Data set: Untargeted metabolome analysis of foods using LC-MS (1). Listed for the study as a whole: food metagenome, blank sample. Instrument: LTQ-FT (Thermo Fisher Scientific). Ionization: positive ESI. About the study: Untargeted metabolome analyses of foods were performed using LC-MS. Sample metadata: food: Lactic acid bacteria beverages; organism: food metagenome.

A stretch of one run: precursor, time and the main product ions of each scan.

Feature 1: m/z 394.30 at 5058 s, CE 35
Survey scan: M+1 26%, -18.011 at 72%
377.2825|76
376.1854|93
374.1803|14
366.1625|12
363.2525|8
353.3648|4
345.1640|32
341.4031|100
323.3720|11
317.2004|2
306.2150|6
292.0963|4
283.1967|3
271.2985|11
269.3112|18
267.9961|12
259.3052|11
198.7702|34
194.0688|6
163.0082|3
128.9724|11
124.9602|3

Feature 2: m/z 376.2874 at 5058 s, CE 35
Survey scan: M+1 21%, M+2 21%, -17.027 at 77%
358.9194|40
345.2294|3
341.8325|15
341.0697|100
335.2878|8
330.1761|8
316.7416|6
313.0479|2
311.0598|4
300.2058|2
292.8700|4
278.1199|3
272.2326|10
265.3055|3
262.1381|11
245.1527|2
229.1399|9
189.7713|2
187.0329|8
179.1039|2
121.9394|11

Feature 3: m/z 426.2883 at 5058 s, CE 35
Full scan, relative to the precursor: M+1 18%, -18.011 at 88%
417.2427|20
410.3687|3
409.2470|16
408.2576|100
396.1956|5
389.9536|24
382.4639|6
367.9314|4
366.0654|10
350.0541|4
326.1719|18
324.9527|5
317.3330|5
281.0487|11
261.1415|26
217.2310|10
195.8969|10
165.1133|11

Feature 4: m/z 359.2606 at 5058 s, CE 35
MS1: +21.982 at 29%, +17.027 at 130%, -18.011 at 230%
349.7504|2
344.3159|2
342.1596|2
341.2541|100
328.0602|1
323.2129|7
317.0020|2
313.0614|1
310.0163|5
273.0720|3
270.8156|2
269.2873|2
265.2908|14
251.2780|24
247.2715|3
243.2168|1
137.0262|3
135.0725|1

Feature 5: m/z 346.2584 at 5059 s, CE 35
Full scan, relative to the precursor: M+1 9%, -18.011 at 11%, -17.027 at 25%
328.9973|100
327.9381|63
314.7113|7
310.7221|32
301.2774|7
296.8526|9
293.2192|20
279.2562|32
275.1814|28
256.2783|6
251.2127|7
239.2172|6
236.8356|11
223.1140|12
219.0607|6
217.0820|11
197.2533|12
190.9546|5
183.1203|8
170.9805|10
168.9976|10
166.9143|6

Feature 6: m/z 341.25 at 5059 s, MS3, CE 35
323.2163|100
297.6896|11
259.2399|5
257.3348|3
251.2157|24
247.4120|28
246.1352|5
239.1982|7
236.5434|28
233.2202|56
229.2770|3
225.0206|11
200.8901|28
200.2239|20
196.8478|35
191.3576|6
183.0020|5
172.9414|11
158.8327|5
145.0191|5
135.1549|4
123.2792|10

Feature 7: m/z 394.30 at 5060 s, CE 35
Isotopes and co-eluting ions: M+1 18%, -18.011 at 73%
380.3196|17
377.2251|10
376.2790|79
351.8199|6
350.1176|19
341.3781|100
338.3335|9
325.2996|5
306.2918|19
302.2405|12
293.1562|16
284.2524|9
279.1781|32
269.2635|10
266.8856|7
258.8209|4
238.1890|10
219.9100|5
212.9576|15
164.9195|6
141.0941|5
127.1058|12

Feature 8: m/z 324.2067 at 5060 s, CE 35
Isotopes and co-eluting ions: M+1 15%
268.1660|100
212.1233|2

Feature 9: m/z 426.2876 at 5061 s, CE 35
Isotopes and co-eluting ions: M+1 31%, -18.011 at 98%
424.4095|4
416.9474|12
409.2968|33
408.1282|100
396.4325|3
395.2625|21
382.3033|20
375.2817|4
367.0485|7
345.9760|7
339.2270|13
336.0088|5
328.2742|5
326.0240|12
298.3114|3
294.1120|3
284.1521|4
281.1017|7
259.1538|6
181.0956|6
167.2057|9
156.8185|6

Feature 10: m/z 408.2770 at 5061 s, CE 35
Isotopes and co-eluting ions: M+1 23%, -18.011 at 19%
390.6950|70
389.8380|60
381.2391|13
372.7674|15
359.0437|8
355.1904|10
341.3595|100
330.3958|19
323.3622|74
316.1494|9
311.2870|6
306.3007|7
285.3431|18
267.9548|6
267.1957|8
265.0615|9
257.1422|10
250.9735|10
245.2717|8
243.0078|6
225.2389|6
146.9463|10

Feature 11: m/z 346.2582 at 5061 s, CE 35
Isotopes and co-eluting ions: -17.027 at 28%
329.3480|74
328.6946|96
328.0485|70
315.1686|48
311.2938|54
279.1531|100
260.3074|16
253.2825|23
251.2120|15
249.2903|13
222.8614|30
221.2637|15
217.1477|38
214.7475|16
182.9396|15
175.2202|15
173.9307|23
161.0357|26
155.0807|24
139.1258|12
122.9386|20
107.1198|12

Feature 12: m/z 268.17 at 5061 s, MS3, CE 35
252.1886|7
212.0632|100
184.0534|1

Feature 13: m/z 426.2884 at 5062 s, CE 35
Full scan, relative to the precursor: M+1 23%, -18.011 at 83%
409.7568|3
409.1553|6
408.1662|100
406.0864|2
395.2483|6
391.3138|9
390.3359|9
381.0360|14
368.1199|3
363.1192|3
355.3670|2
340.2092|3
339.3907|3
331.7535|6
312.3295|3
298.0533|10
281.3252|18
279.2770|4
277.7616|6
274.1877|2
272.3234|3
268.2787|5

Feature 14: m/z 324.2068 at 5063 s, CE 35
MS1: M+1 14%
268.1769|100
212.0101|3

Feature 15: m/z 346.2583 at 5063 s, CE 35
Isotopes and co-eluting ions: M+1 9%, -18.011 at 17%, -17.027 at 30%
329.1392|38
328.1825|100
325.2105|22
318.8809|12
315.2693|13
310.8729|13
310.2233|21
297.2156|41
293.1368|47
287.0057|18
279.2134|46
276.3026|17
269.1474|22
261.2764|21
252.9541|29
223.1429|15
213.0719|13
187.1507|12
179.1985|14
161.1276|12
153.1871|15
140.9228|14

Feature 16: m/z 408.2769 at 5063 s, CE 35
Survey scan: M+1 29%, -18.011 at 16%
398.9670|7
391.3134|12
390.3565|75
377.1886|8
376.1458|9
372.8573|9
363.8152|7
358.9602|13
355.4127|10
341.2275|100
323.2268|74
290.1592|5
285.2653|5
271.1522|7
265.3198|10
243.1901|8
241.2277|7
212.9879|5
201.2137|4
191.2357|6
171.1673|7
147.0753|6

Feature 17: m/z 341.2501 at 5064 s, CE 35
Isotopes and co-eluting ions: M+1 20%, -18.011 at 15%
325.2678|100
307.2686|7
294.3369|1
283.2973|1
247.1349|2
233.2872|1
218.0379|1
211.2635|1
189.0561|1

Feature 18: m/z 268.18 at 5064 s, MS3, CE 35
252.1584|7
212.0386|100
184.0447|2
156.0615|1

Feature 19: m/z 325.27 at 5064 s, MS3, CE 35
307.2553|100
297.3368|12
261.1242|8
247.2818|8
237.0148|8
231.0729|8
227.3587|6
222.9793|3
221.3402|6
211.3212|7
187.0834|3
185.2156|13
170.7881|10
170.1616|3
164.9179|4
157.0544|3
145.0073|10
135.0576|19

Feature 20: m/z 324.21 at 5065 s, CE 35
306.2927|1
268.1199|100
212.1569|3

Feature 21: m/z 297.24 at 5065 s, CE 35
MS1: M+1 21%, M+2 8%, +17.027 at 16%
279.2574|100
261.1006|7
255.9138|1
255.1831|1
251.1050|2
243.0504|4
239.2806|7
237.1873|4
227.2540|1
225.0922|3
223.2853|1
221.2509|3
211.1576|3
197.0895|5
195.0465|1
170.9749|2
163.1116|1
150.9348|1
127.1006|1

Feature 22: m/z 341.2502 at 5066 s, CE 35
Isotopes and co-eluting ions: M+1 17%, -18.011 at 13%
325.2755|100
314.9238|1
312.1490|1
307.2190|4
301.3246|1
247.1671|5
185.0084|2
162.0299|1
151.0685|2
143.0291|1
137.1457|2

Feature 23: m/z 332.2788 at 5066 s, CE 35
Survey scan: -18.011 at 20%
315.1642|76
314.1509|100
301.1422|46
297.1571|64
288.1705|33
286.1589|19
283.1892|31
279.1561|77
278.1051|19
271.1611|12
261.3272|18
243.1192|57
237.0013|36
227.2030|16
223.0768|12
215.1978|13
214.1255|16
189.0922|14
183.0107|17
173.9301|14
151.0342|12
147.0520|23

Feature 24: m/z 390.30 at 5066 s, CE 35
376.1238|1
373.0232|3
372.1942|2
362.4325|1
360.4211|1
359.2843|4
355.0477|11
341.2291|100
334.2608|3
330.2463|2
323.3172|3
274.1729|1
126.9593|1

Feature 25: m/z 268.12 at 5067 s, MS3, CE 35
252.1586|3
212.1519|100

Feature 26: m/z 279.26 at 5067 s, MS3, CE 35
261.2060|100
243.3905|35
237.2297|16
233.1873|13
223.1129|11
221.2101|16
203.3787|7
202.6735|11
201.2822|14
197.0188|7
187.0800|16
183.0816|20
177.2121|16
175.2568|16
169.0457|19
161.0926|10
159.0729|7
157.3207|8
136.9227|10
135.0424|10
123.1395|11
94.9509|6

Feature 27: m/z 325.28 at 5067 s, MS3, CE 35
307.2900|100
289.2831|5
269.1614|4
257.1568|12
249.7198|3
247.2260|10
229.3549|12
211.2358|2
209.2922|4
207.1226|2
193.1852|5
191.1940|10
189.0146|7
149.0023|2
144.6884|3
128.8985|12
126.9805|3
122.9095|2
117.0372|8

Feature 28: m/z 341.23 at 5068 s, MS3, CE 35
323.3516|100
311.3904|1
299.0833|8
259.3651|3
253.2022|1
247.2121|6
245.2648|5
231.0485|9
217.0882|4
193.4068|2
191.3886|2
190.7298|1
186.9218|2
176.9273|1
163.2140|3
151.2632|1
136.8629|4
135.0166|4
123.0581|1
120.8105|2
108.5025|3
107.0134|1

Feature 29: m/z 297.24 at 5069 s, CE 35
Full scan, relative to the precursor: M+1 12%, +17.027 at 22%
288.2466|4
279.2313|100
261.2422|4
253.1927|1
251.2921|3
243.1994|7
239.1052|7
237.1943|5
227.2837|1
225.2048|3
221.0001|2
219.2682|2
211.1083|4
201.0728|1
196.9889|4
189.0025|2
169.0885|1
153.0720|2
139.1344|2
133.0677|1

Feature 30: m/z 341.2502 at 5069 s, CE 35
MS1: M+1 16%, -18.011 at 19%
334.2141|1
325.2971|100
315.3395|1
314.1028|1
307.2285|7
301.0477|2
249.2575|2
223.1143|1
219.0620|1
184.9992|1

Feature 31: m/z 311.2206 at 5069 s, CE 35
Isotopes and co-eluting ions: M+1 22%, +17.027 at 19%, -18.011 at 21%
293.2437|100
288.2841|2
275.1318|12
269.2359|5
267.2186|2
264.9885|1
255.2782|2
253.0043|11
237.2776|2
235.2137|2
225.1483|5
213.0417|3
209.0881|2
197.2184|1
183.1440|4
175.0504|1
129.1199|1

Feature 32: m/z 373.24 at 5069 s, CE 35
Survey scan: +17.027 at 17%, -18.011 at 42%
363.9405|3
358.3194|9
356.3147|5
355.2267|100
345.1145|4
339.2737|5
324.3342|3
315.3468|2
311.2003|6
295.2989|3
285.0818|3
282.9809|6
279.2801|3
273.1171|4
265.3289|19
261.1632|11
255.3173|3
239.2200|7
197.0068|4
173.0086|4
161.0667|4
106.8929|2

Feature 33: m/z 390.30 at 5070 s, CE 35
388.3742|2
372.9393|6
372.1670|3
371.1719|1
359.1748|5
355.3141|6
341.2367|100
338.9789|1
323.3314|1
313.1715|2
304.0596|3
284.1030|2
255.2533|1
243.2751|1
186.0213|1
138.8654|3

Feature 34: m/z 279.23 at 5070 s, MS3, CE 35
261.2060|100
243.6208|9
242.9825|37
237.3830|21
233.2362|13
221.2715|82
209.2417|7
205.1640|36
197.0580|6
187.2538|13
177.3410|35
169.1385|9
161.0179|40
155.1520|7
150.8813|5
146.8459|7
145.0378|12
133.1685|9
121.0447|5
108.9844|6
96.9789|16
94.9351|33

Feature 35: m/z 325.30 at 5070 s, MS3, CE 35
307.2547|100
278.1356|2
266.1755|3
250.2064|2
249.2822|7
247.2036|19
243.5936|6
227.3088|6
225.3524|7
221.2692|3
214.9208|4
209.2874|5
206.9257|2
199.2125|6
184.9256|6
180.9929|5
179.2953|3
170.9281|7
161.0148|2
157.1412|8
137.0135|3
98.9425|2

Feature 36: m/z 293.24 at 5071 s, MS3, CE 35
275.1762|100
265.2446|15
251.3057|55
235.1997|35
223.3553|4
221.1444|4
209.2286|10
205.4262|15
203.1770|4
197.1640|8
195.0155|6
193.3452|6
177.0828|7
168.9168|5
163.2674|6
155.2316|27
153.2126|6
149.1127|7
139.0656|4
133.2119|14
96.9997|7
85.2532|4

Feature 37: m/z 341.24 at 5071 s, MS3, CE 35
323.3419|100
259.2254|3
247.2639|3
245.1255|2
242.8226|2
231.0392|9
217.2100|5
201.2097|7
191.2045|5
187.1107|5
175.1070|9
170.9150|4
169.1210|2
165.1678|4
151.2644|2
146.8042|4
135.2050|15
120.9600|8

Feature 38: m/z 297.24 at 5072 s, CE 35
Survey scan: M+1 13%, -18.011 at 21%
288.6945|2
280.0513|2
279.2038|100
267.0381|1
261.1321|13
243.1071|6
241.1266|2
239.1138|9
237.2719|5
224.9624|3
211.1826|4
209.0159|1
197.1615|5
195.1471|2
183.1422|2
171.2088|2
169.0785|2
161.1816|2
157.0191|2
139.1458|2
118.9846|1
109.0975|3

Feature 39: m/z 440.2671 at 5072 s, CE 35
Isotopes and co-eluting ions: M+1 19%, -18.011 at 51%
423.1287|39
422.2482|100
412.0310|12
404.7279|37
399.1112|10
393.9332|17
387.0622|41
383.0414|6
381.0956|10
373.1293|15
338.0450|9
310.9985|14
310.0474|10
277.3411|11
274.8861|7
271.2719|8
259.2251|17
258.1049|13
256.0957|9
243.0852|19
143.0057|7
130.9942|11

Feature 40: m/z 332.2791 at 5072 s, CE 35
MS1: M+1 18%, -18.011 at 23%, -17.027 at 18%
314.7827|100
301.0780|20
296.9605|20
286.1391|15
279.2838|58
261.1974|26
257.1691|13
255.3007|38
253.1140|13
242.1931|17
240.8264|12
240.0442|11
217.2163|31
211.2330|18
203.1562|10
183.1466|14
171.0780|12
169.1703|13
167.1890|19
161.0565|17
149.0822|16
140.8860|18

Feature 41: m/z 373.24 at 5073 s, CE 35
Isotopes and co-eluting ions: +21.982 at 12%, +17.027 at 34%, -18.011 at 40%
358.1183|15
356.3571|10
355.1786|100
354.3247|33
339.3336|13
337.3812|37
332.1258|12
330.3710|12
329.1120|6
326.7855|9
317.1759|6
312.3639|6
309.3870|5
283.2276|32
279.1101|28
265.3009|19
257.1174|6
233.0366|7
189.0287|6
173.0579|7
154.8661|7
145.1532|6

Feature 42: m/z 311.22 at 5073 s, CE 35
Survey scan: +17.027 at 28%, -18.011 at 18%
293.2595|100
289.8966|2
283.3000|3
275.3223|14
270.1418|2
265.2165|3
253.1235|5
251.1417|6
249.2420|2
235.2138|3
225.2844|1
211.1445|2
195.2112|2
183.0264|3
181.0271|2
179.2120|2
175.0675|2
170.9730|1
169.0461|1
167.0496|2
106.9780|1
98.9609|2

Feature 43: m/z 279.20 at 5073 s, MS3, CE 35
261.2484|100
251.1986|10
247.0632|8
243.3344|65
237.2351|29
235.1657|16
221.2361|24
219.3571|36
203.0745|44
200.9041|10
195.1701|11
183.0216|10
173.1062|23
165.1445|20
160.9365|48
149.9127|15
146.9647|13
137.1166|13
133.1442|34
121.1832|12
112.9935|8
108.9018|11

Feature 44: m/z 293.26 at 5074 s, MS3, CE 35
275.2999|100
265.3539|18
257.2642|15
251.3095|14
249.1839|7
237.5677|7
235.1964|37
233.0818|29
231.1633|5
223.0456|4
219.2054|11
209.0279|31
197.7521|7
197.0956|17
182.9516|10
180.8868|7
161.3581|7
151.0600|6
136.8558|7
125.0543|12
108.9561|5
85.1798|14

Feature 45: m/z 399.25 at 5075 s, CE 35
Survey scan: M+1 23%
382.0317|4
381.2561|100
369.3654|5
339.0234|10
327.3093|6
325.3711|4
313.3115|7
311.2537|41
309.1266|3
299.1371|9
297.3129|27
283.2298|9
277.3265|5
271.2028|4
269.0917|5
257.1484|5
255.1556|14
253.9577|4
227.0467|7
225.9636|4
213.1073|12
125.1556|3

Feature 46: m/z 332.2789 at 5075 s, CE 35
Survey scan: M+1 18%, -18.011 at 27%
316.2242|9
315.0064|100
314.3431|74
301.1507|24
279.2282|84
273.0350|13
265.0828|27
261.1672|63
255.0931|56
252.8611|15
252.0427|22
248.2237|26
245.9048|17
234.2159|9
229.2199|21
223.1705|50
209.2250|74
179.1927|13
163.0384|9
148.9938|33
146.8805|30
137.1722|26

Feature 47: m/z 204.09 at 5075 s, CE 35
187.0804|2
185.9944|53
174.0655|2
167.9595|100
155.9777|24
149.8949|8
145.0478|9
144.0357|89
138.0315|24
126.8847|6
125.9642|53
124.1568|1
113.9513|55
109.9962|3
99.0184|1
95.9234|12
84.8971|2

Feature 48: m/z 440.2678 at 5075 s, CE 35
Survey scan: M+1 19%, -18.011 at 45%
422.1386|100
421.3639|54
405.3525|17
387.2093|17
380.2000|24
373.0268|35
367.2796|16
348.3902|29
342.6638|24
339.9456|60
295.1496|26
287.7178|18
286.8569|33
274.8521|22
265.2497|61
251.2512|28
207.1868|21
201.1092|29
197.9748|18
175.0966|19
151.1576|19
142.9922|15

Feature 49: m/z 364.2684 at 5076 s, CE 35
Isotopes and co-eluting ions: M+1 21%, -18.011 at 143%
347.1469|100
346.1593|44
327.8164|42
305.0162|92
222.8495|35
172.9798|43
166.1268|14
146.9958|15
137.1112|65

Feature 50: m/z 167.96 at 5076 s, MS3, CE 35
150.0265|23
139.6524|1
137.9751|14
127.2089|9
125.9704|100
124.7725|3
123.8787|11
121.8885|6
109.9857|68
107.7986|26
99.2320|3
97.9659|2
95.9590|3

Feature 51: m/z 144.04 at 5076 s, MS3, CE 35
125.9599|100

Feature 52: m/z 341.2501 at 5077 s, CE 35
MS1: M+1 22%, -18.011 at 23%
323.2270|100
305.2741|4
247.2575|4
245.1510|3
231.2072|3
217.0565|1
215.1367|1
204.9934|1
183.1016|1
175.0868|1
135.1202|2
123.0189|2
120.9795|2
109.0951|1

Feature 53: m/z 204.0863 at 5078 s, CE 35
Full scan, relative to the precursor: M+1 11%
187.1458|4
185.9879|40
182.8475|1
174.1702|5
167.9967|90
162.0095|4
156.0262|18
150.0310|6
145.0148|6
143.9074|100
137.9808|26
126.9582|6
125.9359|47
122.0178|2
114.0178|50
110.0293|1
96.9492|2
95.8895|11

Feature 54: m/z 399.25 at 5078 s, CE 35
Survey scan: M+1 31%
381.3047|100
378.2686|5
371.2624|5
363.3375|6
353.1804|36
347.2017|5
339.3041|6
313.3251|5
311.2634|57
299.2883|12
297.2217|22
285.2567|10
277.2693|7
269.0939|12
255.9880|4
254.9186|14
241.2670|21
227.0004|4
225.2074|3
213.1828|6
197.8667|3
165.0772|3

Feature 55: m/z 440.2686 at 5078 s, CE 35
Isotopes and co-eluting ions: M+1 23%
437.1524|9
423.0926|10
422.2143|100
409.0070|8
405.1365|14
404.3214|11
398.8682|5
394.3351|6
391.1220|20
387.1669|7
380.0898|8
379.0715|4
366.1763|8
357.0375|5
349.9807|5
345.3650|6
337.1746|5
323.3149|7
275.0661|4
225.1955|6
193.0674|4
161.0100|5

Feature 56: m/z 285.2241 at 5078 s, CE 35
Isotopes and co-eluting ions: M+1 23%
267.9975|1
267.2062|100
256.9766|2
249.2027|5
239.0183|2
225.1381|3
209.1895|1
185.0162|4
171.0224|4
168.9202|1
157.0360|1
153.0701|2
140.9084|1
128.9646|6
96.9849|1

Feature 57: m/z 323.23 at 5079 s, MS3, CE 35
305.2729|100
287.1807|16
267.2328|11
253.2458|6
249.3900|8
247.2595|36
245.3150|64
239.0398|6
224.9277|7
221.1463|8
219.3610|11
210.9840|25
205.0545|8
197.1313|29
191.0303|12
183.0420|41
181.1530|8
168.9808|6
165.2241|10
163.1135|6
148.9791|21
121.0022|10

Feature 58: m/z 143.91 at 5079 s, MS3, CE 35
125.9367|100
96.8401|2
67.8741|1

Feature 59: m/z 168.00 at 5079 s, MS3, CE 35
149.9714|57
139.7935|3
138.0532|8
126.8412|14
126.0454|100
124.4073|9
111.9248|10
110.0048|28
109.0406|10
107.9456|8
97.9565|8
80.0033|3

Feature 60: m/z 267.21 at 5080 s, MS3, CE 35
249.1008|100
239.2004|87
226.1500|6
225.3143|32
224.6850|29
207.3685|9
198.9806|17
196.9741|10
184.8644|25
183.0339|15
170.9853|28
168.9610|17
159.1965|7
155.0285|53
152.8780|15
142.8718|32
141.0892|18
129.0532|32
114.9313|14
110.9818|8
109.0610|8
100.8980|12
